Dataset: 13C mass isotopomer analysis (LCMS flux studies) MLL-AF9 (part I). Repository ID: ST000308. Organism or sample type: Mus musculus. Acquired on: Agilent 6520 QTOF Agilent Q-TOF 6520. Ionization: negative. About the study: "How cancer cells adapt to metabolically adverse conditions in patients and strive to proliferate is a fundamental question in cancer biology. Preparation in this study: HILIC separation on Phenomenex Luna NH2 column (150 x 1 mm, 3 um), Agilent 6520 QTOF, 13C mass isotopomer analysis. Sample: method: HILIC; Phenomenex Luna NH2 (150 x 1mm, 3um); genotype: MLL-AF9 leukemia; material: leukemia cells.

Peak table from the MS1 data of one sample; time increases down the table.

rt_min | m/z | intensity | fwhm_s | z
3.99 | 815.527 | 3.2e3 | 24 | -
3.99 | 875.529 | 1.4e3 | 28 | -
4.01 | 297.169 | 1.5e3 | 9 | -
4.01 | 136.014 | 1.4e3 | 17 | -
4.01 | 480.177 | 1.3e3 | 12 | -
4.03 | 168.065 | 2.5e3 | 35 | -
4.03 | 275.054 | 2.1e3 | 85 | -
4.03 | 855.505 | 1.9e3 | 29 | 1
4.03 | 345.115 | 1.9e3 | 4 | -
4.04 | 467.171 | 2.1e3 | 10 | -
4.04 | 441.327 | 1.6e3 | 18 | -
4.04 | 817.524 | 1.4e3 | 34 | -
4.04 | 821.550 | 1.3e3 | 12 | -
4.06 | 393.364 | 2.2e3 | 18 | -
4.08 | 814.527 | 5.8e3 | 37 | -
4.08 | 271.226 | 3.1e3 | 31 | -
4.08 | 877.544 | 2.3e3 | 33 | -
4.08 | 851.534 | 1.9e3 | 33 | -
4.08 | 388.823 | 1.3e3 | 18 | -
4.09 | 839.552 | 1.7e3 | 18 | -
4.09 | 223.028 | 1.4e3 | 30 | -
4.09 | 395.093 | 1.3e3 | 76 | -
4.11 | 463.349 | 3.3e3 | 41 | -
4.11 | 660.571 | 2.4e3 | 12 | -
4.11 | 138.019 | 2.2e3 | 18 | -
4.11 | 842.539 | 1.9e3 | 43 | -
4.13 | 661.551 | 1.9e3 | 12 | -
4.13 | 239.128 | 1.6e3 | 7 | -
4.13 | 806.523 | 1.5e3 | 9 | -
4.13 | 702.552 | 1.4e3 | 11 | -
4.13 | 215.127 | 1.3e3 | 33 | -
4.14 | 187.131 | 1.8e3 | 31 | -
4.14 | 403.330 | 1.6e3 | 27 | -
4.14 | 405.335 | 1.5e3 | 8 | -
4.14 | 239.068 | 1.3e3 | 13 | -
4.16 | 841.540 | 2.1e3 | 47 | -
4.16 | 325.170 | 1.9e3 | 19 | -
4.16 | 465.346 | 1.8e3 | 8 | -
4.16 | 321.076 | 1.8e3 | 28 | -
4.18 | 792.519 | 4.2e3 | 68 | 1
4.18 | 815.540 | 2.4e3 | 14 | -
4.18 | 321.073 | 2.3e3 | 41 | -
4.21 | 253.144 | 5.0e3 | 20 | 1
4.21 | 791.520 | 4.5e3 | 73 | -
4.23 | 389.301 | 3.2e3 | 106 | -
4.23 | 465.334 | 2.0e3 | 7 | -
4.23 | 666.619 | 1.6e3 | 25 | -
4.23 | 313.236 | 1.6e3 | 22 | -
4.23 | 779.475 | 1.5e3 | 34 | -
4.24 | 235.180 | 4.3e3 | 58 | -
4.24 | 660.562 | 2.2e3 | 45 | -
4.24 | 487.399 | 2.0e3 | 35 | -
4.24 | 311.167 | 1.5e3 | 17 | -
4.24 | 369.229 | 1.4e3 | 6 | -
4.26 | 211.084 | 2.1e3 | 30 | -
4.26 | 794.306 | 1.6e3 | 16 | -
4.28 | 209.151 | 3.5e3 | 24 | -
4.29 | 213.148 | 1.5e3 | 24 | -
4.29 | 806.505 | 1.4e3 | 17 | -
4.31 | 706.633 | 2.7e3 | 53 | 1
4.31 | 708.645 | 1.6e3 | 60 | 1
4.31 | 325.175 | 1.5e3 | 14 | -
4.31 | 433.139 | 1.2e3 | 20 | -
4.33 | 359.117 | 4.6e3 | 66 | -
4.33 | 207.068 | 3.9e3 | 118 | -
4.33 | 627.497 | 1.4e3 | 31 | -
4.33 | 243.062 | 1.2e3 | 43 | -
4.34 | 879.560 | 2.7e3 | 49 | 1
4.34 | 335.221 | 2.3e3 | 35 | -
4.34 | 227.198 | 1.5e3 | 11 | -
4.34 | 680.614 | 1.4e3 | 25 | -
4.36 | 467.155 | 4.5e3 | 12 | 1
4.36 | 527.143 | 2.5e3 | 36 | 1
4.36 | 272.103 | 2.1e3 | 42 | -
4.36 | 408.157 | 2.0e3 | 46 | -
4.38 | 315.251 | 1.8e3 | 15 | -
4.38 | 602.234 | 1.5e3 | 54 | -
4.39 | 692.654 | 3.0e3 | 59 | -
4.39 | 793.306 | 2.4e3 | 54 | -
4.39 | 171.011 | 1.8e3 | 23 | -
4.39 | 794.541 | 1.3e3 | 47 | -
4.41 | 903.559 | 2.2e3 | 43 | 1
4.41 | 761.552 | 1.6e3 | 6 | -
4.41 | 207.011 | 1.6e3 | 22 | -
4.43 | 805.487 | 2.9e3 | 42 | -
4.43 | 814.550 | 2.8e3 | 50 | -
4.43 | 480.175 | 2.6e3 | 48 | -
4.43 | 166.030 | 2.0e3 | 27 | -
4.43 | 351.219 | 1.7e3 | 60 | -
4.43 | 553.194 | 1.6e3 | 48 | 1
4.43 | 720.219 | 1.5e3 | 26 | -
4.44 | 693.655 | 1.5e3 | 68 | -
4.44 | 369.226 | 1.4e3 | 15 | -
4.46 | 659.198 | 4.7e3 | 44 | 1
4.46 | 371.067 | 3.8e3 | 31 | -
4.46 | 543.103 | 2.0e3 | 38 | -
4.46 | 831.503 | 1.8e3 | 48 | -
4.46 | 481.171 | 1.4e3 | 51 | -
4.48 | 881.522 | 4.5e3 | 39 | 1
4.48 | 621.287 | 3.4e3 | 30 | 1
